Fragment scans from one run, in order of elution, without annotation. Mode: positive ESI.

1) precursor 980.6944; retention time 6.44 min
| m/z | rel. int. |
|---|---|
| 546.3514 | 999 |
| 487.2803 | 360 |
| 547.3573 | 319 |
| 104.1050 | 263 |
| 184.0725 | 108 |
| 488.2825 | 104 |
| 524.3762 | 92 |
| 341.3069 | 84 |
| 548.3549 | 78 |
| 464.2867 | 67 |
| 482.3175 | 67 |

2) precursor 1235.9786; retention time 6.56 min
| m/z | rel. int. |
|---|---|
| 427.3156 | 999 |
| 428.3200 | 306 |
| 445.3274 | 142 |
| 446.3324 | 45 |
| 429.3223 | 42 |

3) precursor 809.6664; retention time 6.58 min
| m/z | rel. int. |
|---|---|
| 184.0729 | 999 |
| 369.3135 | 835 |
| 351.3016 | 460 |
| 370.3172 | 219 |
| 352.3067 | 149 |
| 146.9811 | 90 |
| 113.0961 | 85 |
| 387.3226 | 75 |
| 201.1640 | 62 |
| 189.1617 | 59 |
| 371.3190 | 55 |
| 175.1481 | 51 |
| 161.1317 | 49 |
| 215.1788 | 48 |
| 185.0791 | 47 |
| 163.1456 | 44 |
| 273.2191 | 43 |
| 241.1965 | 41 |
| 203.1839 | 41 |

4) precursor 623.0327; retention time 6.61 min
| m/z | rel. int. |
|---|---|
| 540.0077 | 999 |
| 623.0317 | 931 |
| 477.9902 | 352 |
| 558.0168 | 319 |
| 283.0179 | 280 |
| 341.3050 | 264 |
| 393.9677 | 215 |
| 475.9942 | 185 |
| 443.2518 | 170 |
| 415.9705 | 142 |
| 331.9516 | 138 |
| 265.0089 | 130 |
| 455.9843 | 118 |
| 541.0114 | 108 |
| 413.9785 | 105 |
| 289.9419 | 86 |
| 457.9818 | 85 |
| 351.9574 | 68 |
| 342.3026 | 66 |
| 478.9890 | 59 |
| 291.9409 | 57 |
| 461.2589 | 56 |

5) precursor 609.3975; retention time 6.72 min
| m/z | rel. int. |
|---|---|
| 151.0740 | 999 |
| 175.0751 | 410 |
| 165.0898 | 395 |
| 217.0862 | 350 |
| 184.0730 | 304 |
| 166.0944 | 250 |
| 205.1204 | 209 |
| 216.0804 | 186 |
| 152.0805 | 182 |
| 191.1075 | 148 |
| 498.3749 | 135 |
| 247.0864 | 116 |
| 499.3694 | 94 |
| 141.0168 | 90 |
| 157.1061 | 81 |
| 274.0883 | 76 |
| 177.0862 | 73 |
| 192.1046 | 65 |
| 194.0900 | 64 |
| 218.0915 | 64 |
| 231.1781 | 58 |
| 606.3443 | 57 |

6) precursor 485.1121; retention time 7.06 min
| m/z | rel. int. |
|---|---|
| 485.1107 | 999 |
| 319.1105 | 187 |
| 375.1690 | 167 |
| 184.0699 | 142 |
| 263.0486 | 114 |
| 482.3968 | 93 |
| 483.4080 | 67 |
| 227.0387 | 47 |
| 302.0523 | 44 |
| 482.3492 | 43 |
| 201.1694 | 42 |
| 225.0208 | 42 |
| 301.0537 | 42 |
| 126.0204 | 40 |
| 226.0309 | 33 |
| 190.9641 | 32 |
| 223.0687 | 29 |
| 299.0571 | 29 |
| 441.3362 | 27 |
| 320.1107 | 25 |
| 445.2460 | 25 |
| 147.1160 | 24 |

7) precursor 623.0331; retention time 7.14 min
| m/z | rel. int. |
|---|---|
| 540.0062 | 999 |
| 623.0353 | 865 |
| 477.9914 | 393 |
| 558.0198 | 342 |
| 393.9705 | 257 |
| 455.9868 | 248 |
| 475.9949 | 224 |
| 413.9757 | 208 |
| 415.9713 | 166 |
| 541.0121 | 153 |
| 331.9527 | 126 |
| 289.9435 | 100 |
| 457.9865 | 90 |
| 351.9601 | 89 |
| 287.9475 | 75 |
| 184.0728 | 64 |
| 395.9635 | 60 |
| 290.9309 | 57 |
| 292.9259 | 53 |
| 416.9474 | 52 |
| 269.9344 | 51 |
| 333.9505 | 51 |

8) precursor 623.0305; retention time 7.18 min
| m/z | rel. int. |
|---|---|
| 540.0058 | 999 |
| 623.0325 | 864 |
| 477.9882 | 361 |
| 558.0159 | 326 |
| 475.9947 | 239 |
| 393.9704 | 230 |
| 455.9882 | 228 |
| 415.9720 | 152 |
| 413.9712 | 140 |
| 331.9550 | 139 |
| 351.9586 | 97 |
| 289.9438 | 79 |
| 541.0093 | 78 |
| 290.9277 | 78 |
| 457.9728 | 76 |
| 184.0744 | 73 |
| 287.9469 | 73 |
| 309.9499 | 72 |
| 478.9886 | 66 |
| 395.9662 | 61 |
| 391.9791 | 54 |
| 559.0145 | 52 |

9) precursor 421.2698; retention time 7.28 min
| m/z | rel. int. |
|---|---|
| 155.0098 | 999 |
| 98.9818 | 429 |
| 121.1009 | 92 |
| 221.0494 | 91 |
| 184.0603 | 74 |
| 125.0020 | 61 |
| 114.0431 | 59 |
| 146.9809 | 52 |
| 109.1036 | 46 |
| 321.1428 | 43 |
| 123.1115 | 41 |
| 419.3064 | 41 |
| 259.9856 | 40 |

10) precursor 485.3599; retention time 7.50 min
| m/z | rel. int. |
|---|---|
| 149.0237 | 999 |
| 485.3553 | 220 |
| 172.9597 | 107 |
| 184.0692 | 105 |
| 465.2273 | 93 |
| 243.2096 | 63 |
| 137.0462 | 61 |
| 142.9468 | 54 |
| 483.3281 | 53 |
| 339.2570 | 52 |
| 442.3360 | 51 |
| 202.1636 | 49 |
| 483.2509 | 48 |
| 163.1090 | 43 |
| 162.9664 | 42 |
| 441.3130 | 41 |
| 177.1286 | 41 |
| 167.0306 | 40 |

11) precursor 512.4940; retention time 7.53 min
| m/z | rel. int. |
|---|---|
| 256.2631 | 999 |
| 283.2637 | 588 |
| 512.5004 | 234 |
| 257.2636 | 165 |
| 284.2686 | 151 |
| 184.0703 | 95 |
| 274.2732 | 85 |
| 256.2128 | 79 |
| 509.3587 | 42 |
| 102.0865 | 40 |

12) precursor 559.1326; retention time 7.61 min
| m/z | rel. int. |
|---|---|
| 559.1323 | 999 |
| 225.0494 | 19 |
| 301.0567 | 19 |
| 300.0572 | 19 |
| 224.0688 | 15 |
| 226.0418 | 13 |
| 358.0676 | 11 |
| 227.0376 | 10 |
| 357.0574 | 8 |
| 223.0642 | 8 |
| 356.0632 | 8 |
| 287.0099 | 8 |
| 285.0070 | 8 |
| 557.3809 | 8 |
| 184.0685 | 7 |
| 359.0630 | 7 |
| 355.0621 | 7 |
| 265.2378 | 7 |
| 305.0208 | 6 |
| 253.1902 | 6 |
| 395.2924 | 6 |
| 361.0349 | 6 |

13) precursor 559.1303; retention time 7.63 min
| m/z | rel. int. |
|---|---|
| 559.1298 | 999 |
| 301.0583 | 24 |
| 223.0655 | 21 |
| 203.0685 | 19 |
| 357.0678 | 19 |
| 204.0727 | 17 |
| 225.0470 | 17 |
| 299.0526 | 16 |
| 227.0362 | 16 |
| 226.0435 | 15 |
| 224.0628 | 13 |
| 228.0238 | 12 |
| 149.0209 | 12 |
| 355.0724 | 11 |
| 300.0662 | 11 |
| 285.9991 | 10 |
| 205.0682 | 8 |
| 160.0826 | 8 |
| 287.0097 | 8 |
| 372.0835 | 7 |
| 302.0610 | 7 |
| 184.0785 | 7 |

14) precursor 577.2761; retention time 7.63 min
| m/z | rel. int. |
|---|---|
| 577.2750 | 999 |
| 521.2155 | 147 |
| 373.1954 | 75 |
| 184.0738 | 68 |
| 447.1422 | 63 |
| 355.1851 | 54 |
| 522.2115 | 47 |
| 203.0662 | 19 |
| 245.0775 | 18 |
| 374.1989 | 16 |
| 448.1438 | 16 |
| 465.1507 | 14 |
| 104.1080 | 13 |
| 356.1905 | 12 |
| 317.1348 | 9 |
| 523.2199 | 8 |

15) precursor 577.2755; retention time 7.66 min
| m/z | rel. int. |
|---|---|
| 577.2753 | 999 |
| 521.2143 | 133 |
| 447.1395 | 88 |
| 373.1987 | 79 |
| 355.1881 | 56 |
| 203.0689 | 53 |
| 184.0730 | 48 |
| 522.2187 | 47 |
| 448.1477 | 20 |
| 374.2024 | 15 |
| 356.1896 | 14 |
| 465.1487 | 14 |
| 204.0729 | 13 |
| 245.0797 | 11 |
| 185.0593 | 10 |
| 523.2155 | 9 |
| 104.1083 | 7 |
| 449.1578 | 6 |
| 466.1619 | 6 |

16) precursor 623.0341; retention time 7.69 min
| m/z | rel. int. |
|---|---|
| 540.0072 | 999 |
| 623.0330 | 853 |
| 477.9898 | 427 |
| 558.0130 | 312 |
| 393.9679 | 274 |
| 475.9950 | 247 |
| 415.9692 | 163 |
| 413.9792 | 156 |
| 455.9847 | 138 |
| 331.9550 | 119 |
| 351.9632 | 111 |
| 541.0071 | 102 |
| 457.9813 | 71 |
| 289.9389 | 66 |
| 445.3694 | 63 |
| 478.9766 | 60 |
| 349.9662 | 58 |
| 290.9283 | 52 |
| 287.9408 | 46 |
| 329.9504 | 46 |
| 269.9407 | 45 |
| 395.9638 | 44 |

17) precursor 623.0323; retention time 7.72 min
| m/z | rel. int. |
|---|---|
| 540.0074 | 999 |
| 623.0311 | 992 |
| 558.0168 | 415 |
| 477.9893 | 403 |
| 445.3607 | 312 |
| 393.9677 | 220 |
| 455.9852 | 203 |
| 475.9939 | 179 |
| 415.9744 | 153 |
| 413.9692 | 142 |
| 331.9540 | 130 |
| 541.0059 | 126 |
| 179.0695 | 94 |
| 446.3694 | 82 |
| 291.9327 | 77 |
| 289.9455 | 77 |
| 457.9761 | 76 |
| 184.0773 | 75 |
| 351.9553 | 68 |
| 478.9962 | 66 |
| 559.0165 | 63 |
| 416.9529 | 56 |

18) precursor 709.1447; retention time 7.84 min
| m/z | rel. int. |
|---|---|
| 709.1506 | 999 |
| 184.0759 | 294 |
| 707.4775 | 92 |
| 185.0754 | 67 |
| 224.0687 | 64 |
| 307.1204 | 64 |
| 381.2862 | 58 |
| 299.0641 | 56 |
| 145.0549 | 56 |
| 356.0450 | 56 |
| 231.1393 | 55 |
| 177.1132 | 54 |
| 338.2037 | 53 |
| 140.0748 | 52 |
| 286.0020 | 52 |
| 707.1833 | 52 |
| 305.2510 | 51 |
| 705.5048 | 51 |
| 706.5667 | 51 |
| 153.1382 | 49 |
| 225.0652 | 49 |
| 351.1977 | 49 |

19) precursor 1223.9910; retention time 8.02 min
| m/z | rel. int. |
|---|---|
| 423.3209 | 999 |
| 441.3303 | 360 |
| 424.3257 | 276 |
| 442.3356 | 112 |
| 464.3508 | 74 |
| 823.6592 | 44 |

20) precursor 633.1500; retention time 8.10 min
| m/z | rel. int. |
|---|---|
| 633.1489 | 999 |
| 199.0190 | 39 |
| 301.0577 | 20 |
| 357.0713 | 18 |
| 630.3970 | 15 |
| 225.0499 | 15 |
| 361.0264 | 13 |
| 285.0139 | 11 |
| 356.0643 | 10 |
| 286.0062 | 10 |
| 223.0596 | 9 |
| 300.0646 | 9 |
| 287.0085 | 9 |
| 454.3691 | 8 |
| 299.0646 | 8 |
| 358.0667 | 7 |
| 359.0567 | 7 |
| 224.0584 | 7 |
| 355.0732 | 6 |
| 200.0281 | 6 |
| 181.0068 | 6 |
| 453.3766 | 6 |

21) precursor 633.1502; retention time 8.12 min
| m/z | rel. int. |
|---|---|
| 633.1494 | 999 |
| 357.0670 | 27 |
| 199.0211 | 24 |
| 225.0496 | 20 |
| 301.0546 | 16 |
| 299.0610 | 16 |
| 223.0656 | 15 |
| 356.0718 | 15 |
| 355.0709 | 14 |
| 285.0084 | 10 |
| 287.0102 | 10 |
| 359.0352 | 9 |
| 630.4045 | 9 |
| 361.0243 | 9 |
| 224.0673 | 9 |
| 227.0370 | 8 |
| 300.0651 | 7 |
| 302.0422 | 6 |
| 373.0832 | 6 |
| 358.0594 | 5 |

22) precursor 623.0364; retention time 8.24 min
| m/z | rel. int. |
|---|---|
| 540.0065 | 999 |
| 623.0333 | 965 |
| 477.9899 | 501 |
| 558.0153 | 422 |
| 393.9696 | 307 |
| 455.9895 | 267 |
| 331.9556 | 242 |
| 413.9763 | 229 |
| 541.0105 | 204 |
| 475.9819 | 195 |
| 289.9422 | 153 |
| 415.9722 | 130 |
| 353.9515 | 95 |
| 290.9206 | 94 |
| 351.9604 | 93 |
| 267.9430 | 84 |
| 333.9399 | 78 |
| 287.9479 | 75 |
| 373.9694 | 72 |
| 539.8385 | 70 |
| 455.9340 | 68 |
| 539.8912 | 62 |

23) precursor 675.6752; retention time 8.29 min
| m/z | rel. int. |
|---|---|
| 184.0711 | 999 |
| 338.3396 | 936 |
| 321.3107 | 245 |
| 339.3403 | 174 |
| 303.3036 | 171 |
| 282.2795 | 119 |
| 121.0985 | 112 |
| 163.1435 | 103 |
| 135.1145 | 101 |
| 184.1721 | 97 |
| 322.3213 | 95 |
| 149.1256 | 82 |
| 205.1949 | 81 |
| 97.1001 | 75 |
| 139.1084 | 65 |
| 223.2044 | 63 |
| 251.2366 | 62 |
| 233.2199 | 59 |
| 111.1119 | 58 |
| 156.1340 | 58 |
| 128.1058 | 56 |
| 304.2971 | 54 |

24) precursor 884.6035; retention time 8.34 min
| m/z | rel. int. |
|---|---|
| 884.6163 | 999 |
| 283.0186 | 357 |
| 184.0725 | 145 |
| 282.9750 | 66 |
| 882.5217 | 58 |
| 603.5385 | 52 |
| 284.0355 | 50 |
| 305.9751 | 46 |
| 283.9933 | 43 |
| 463.2135 | 42 |
| 265.0038 | 37 |
| 146.9730 | 36 |
| 538.5170 | 33 |
| 881.5515 | 33 |
| 544.2661 | 31 |
| 882.4815 | 29 |
| 808.5726 | 26 |
| 268.1805 | 25 |
| 378.1130 | 24 |
| 826.5668 | 24 |
| 627.5148 | 23 |
| 549.3855 | 23 |

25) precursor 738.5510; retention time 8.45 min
| m/z | rel. int. |
|---|---|
| 738.5485 | 999 |
| 184.0697 | 467 |
| 185.0796 | 89 |
| 736.5760 | 38 |
| 558.4911 | 36 |
| 455.2131 | 34 |
| 135.0881 | 31 |
| 226.9520 | 31 |
| 184.0368 | 26 |
| 601.5349 | 25 |
| 735.5112 | 23 |
| 683.4688 | 23 |
| 234.9245 | 22 |
| 601.4343 | 21 |
| 282.2133 | 21 |

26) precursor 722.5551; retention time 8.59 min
| m/z | rel. int. |
|---|---|
| 722.5527 | 999 |
| 184.0726 | 142 |
| 184.0375 | 17 |
| 203.0573 | 15 |
| 560.5020 | 12 |
| 539.5218 | 9 |
| 720.5914 | 9 |
| 653.3846 | 9 |
| 543.4849 | 9 |
| 185.0764 | 7 |
| 538.4930 | 7 |
| 654.4031 | 7 |
| 719.5338 | 7 |
| 264.2738 | 6 |
| 312.9609 | 6 |

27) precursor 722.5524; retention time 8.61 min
| m/z | rel. int. |
|---|---|
| 722.5525 | 999 |
| 184.0720 | 77 |
| 203.0497 | 14 |
| 560.4987 | 11 |
| 539.5154 | 7 |
| 720.5804 | 5 |
| 542.4954 | 5 |
| 543.5016 | 5 |
| 719.4870 | 5 |

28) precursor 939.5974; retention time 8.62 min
| m/z | rel. int. |
|---|---|
| 939.6025 | 999 |
| 937.5545 | 158 |
| 937.5154 | 151 |
| 146.9812 | 97 |
| 808.5872 | 81 |
| 936.5865 | 80 |
| 749.4911 | 67 |
| 504.2739 | 66 |
| 305.9813 | 63 |
| 737.5132 | 58 |
| 226.9451 | 57 |
| 488.2814 | 56 |
| 362.9281 | 56 |
| 508.2345 | 55 |
| 800.3219 | 53 |
| 296.2476 | 52 |
| 352.0090 | 52 |
| 522.2784 | 51 |
| 808.3651 | 51 |
| 807.5760 | 50 |

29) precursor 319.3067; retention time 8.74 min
| m/z | rel. int. |
|---|---|
| 319.3089 | 999 |
| 109.0751 | 235 |
| 184.8889 | 140 |
| 304.2896 | 58 |
| 109.0384 | 36 |
| 135.0982 | 36 |
| 292.2830 | 33 |
| 121.0744 | 29 |
| 276.2597 | 29 |
| 97.0980 | 29 |
| 306.2516 | 28 |
| 317.2801 | 28 |
| 182.8933 | 28 |
| 317.3054 | 27 |

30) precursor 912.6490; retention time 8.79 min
| m/z | rel. int. |
|---|---|
| 912.6414 | 999 |
| 469.3614 | 672 |
| 283.0156 | 369 |
| 469.3236 | 273 |
| 470.3609 | 174 |
| 305.9767 | 124 |
| 774.5410 | 108 |
| 305.9542 | 71 |
| 264.2574 | 66 |
| 306.9882 | 59 |
| 464.2932 | 58 |
| 909.4988 | 57 |
| 216.9303 | 53 |
| 284.0158 | 51 |
| 909.6136 | 51 |
| 282.9123 | 51 |
| 286.9792 | 50 |
| 248.1031 | 49 |
| 226.9434 | 48 |
| 808.5541 | 48 |
| 461.3010 | 46 |
| 471.3085 | 46 |

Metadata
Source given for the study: animalia
Instrument: maXis
Preparation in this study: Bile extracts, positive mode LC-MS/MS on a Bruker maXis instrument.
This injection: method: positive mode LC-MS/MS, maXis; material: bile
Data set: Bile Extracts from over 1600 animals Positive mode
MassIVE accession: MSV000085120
